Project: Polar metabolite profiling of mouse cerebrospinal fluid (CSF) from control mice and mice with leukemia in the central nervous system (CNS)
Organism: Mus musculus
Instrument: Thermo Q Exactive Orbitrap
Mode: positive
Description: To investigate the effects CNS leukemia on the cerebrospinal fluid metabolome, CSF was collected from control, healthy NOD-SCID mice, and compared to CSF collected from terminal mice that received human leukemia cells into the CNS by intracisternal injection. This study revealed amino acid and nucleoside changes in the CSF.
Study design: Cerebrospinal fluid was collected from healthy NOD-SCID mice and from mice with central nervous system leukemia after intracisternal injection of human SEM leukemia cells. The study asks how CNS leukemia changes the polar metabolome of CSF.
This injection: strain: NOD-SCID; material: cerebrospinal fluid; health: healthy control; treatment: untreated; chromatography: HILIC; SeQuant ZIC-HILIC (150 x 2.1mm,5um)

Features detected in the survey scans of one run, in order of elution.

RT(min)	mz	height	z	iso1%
1.88	386.253	9.1e5	-	-
1.88	778.477	8.9e5	-	-
1.88	414.284	8.8e5	-	-
1.88	290.170	8.4e5	-	-
1.88	293.210	8.1e5	-	-
1.88	410.237	8.1e5	-	-
1.88	330.263	8.0e5	-	-
1.88	171.138	7.9e5	-	-
1.88	352.232	7.8e5	-	-
1.88	315.194	7.8e5	-	-
1.88	354.263	7.7e5	-	-
1.88	372.237	7.4e5	-	-
1.88	333.205	7.4e5	-	-
1.88	396.273	7.3e5	-	-
1.88	372.273	7.3e5	-	-
1.88	430.279	7.2e5	-	-
1.88	431.206	7.2e5	-	-
1.88	301.179	7.2e5	-	-
1.88	356.279	6.9e5	-	-
1.88	368.242	6.9e5	-	-
1.88	354.247	6.8e5	-	-
1.88	454.265	6.6e5	-	-
1.88	291.195	6.5e5	-	-
1.88	329.004	6.4e5	-	-
1.88	446.216	6.2e5	-	-
1.88	321.205	6.1e5	-	-
1.88	337.236	6.1e5	-	-
1.88	352.284	6.1e5	-	-
1.88	486.327	6.0e5	-	-
1.88	394.243	6.0e5	-	-
1.88	322.221	5.9e5	-	-
1.88	382.279	5.9e5	-	-
1.88	368.263	5.9e5	-	-
1.88	398.289	5.8e5	-	-
1.88	699.434	5.8e5	-	-
1.88	328.211	5.6e5	-	-
1.88	308.279	5.4e5	-	-
1.88	434.311	5.3e5	-	-
1.88	307.226	5.3e5	-	-
1.88	482.294	5.2e5	-	-
1.88	650.393	5.2e5	-	-
1.88	434.274	4.9e5	-	-
1.88	398.253	4.7e5	-	-
1.88	384.237	4.5e5	-	-
1.88	343.699	4.3e5	-	-
1.88	496.310	4.3e5	-	-
1.88	277.215	3.9e5	-	-
1.90	105.033	2.4e6	-	-
1.90	734.451	2.2e6	1	34
1.90	476.264	2.1e6	1	26
1.90	249.205	1.8e6	-	-
1.90	396.258	1.6e6	-	-
1.90	434.083	1.4e6	-	-
1.90	270.242	1.3e6	-	-
1.90	802.477	1.3e6	1	51
1.90	549.977	1.2e6	-	-
1.90	191.164	1.2e6	-	-
1.90	370.279	1.1e6	-	-
1.90	305.210	1.1e6	-	-
1.90	311.220	1.1e6	-	-
1.90	671.403	1.0e6	-	-
1.90	302.195	9.8e5	-	-
1.90	358.258	9.7e5	-	-
1.90	323.220	9.3e5	-	-
1.90	516.337	8.8e5	-	-
1.90	295.189	8.2e5	-	-
1.90	388.268	7.9e5	-	-
1.90	530.352	7.9e5	-	-
1.90	320.170	7.9e5	-	-
1.90	380.279	7.8e5	-	-
1.90	367.268	7.6e5	-	-
1.90	395.035	7.1e5	-	-
1.90	344.242	6.9e5	-	-
1.90	552.337	6.8e5	-	-
1.90	254.174	6.6e5	-	-
1.90	472.310	6.5e5	-	-
1.90	309.205	6.5e5	-	-
1.90	352.247	6.4e5	-	-
1.90	284.221	6.1e5	-	-
1.90	287.200	5.9e5	-	-
1.90	185.117	5.8e5	-	-
1.90	332.206	5.8e5	-	-
1.90	331.189	5.6e5	-	-
1.90	344.206	5.5e5	-	-
1.90	299.200	5.5e5	-	-
1.90	289.215	5.3e5	-	-
1.90	348.201	5.1e5	-	-
1.90	402.248	5.1e5	-	-
1.90	205.158	4.8e5	-	-
1.90	308.206	4.7e5	-	-
1.90	236.112	4.7e5	-	-
1.90	123.080	4.7e5	-	-
1.90	328.247	4.5e5	-	-
1.90	209.117	4.4e5	-	-
1.93	228.195	2.6e6	-	-
1.93	192.138	1.8e6	-	-
1.93	158.154	1.7e6	-	-
1.93	267.159	1.5e6	-	-
1.93	300.216	1.4e6	-	-
1.93	330.226	1.1e6	-	-
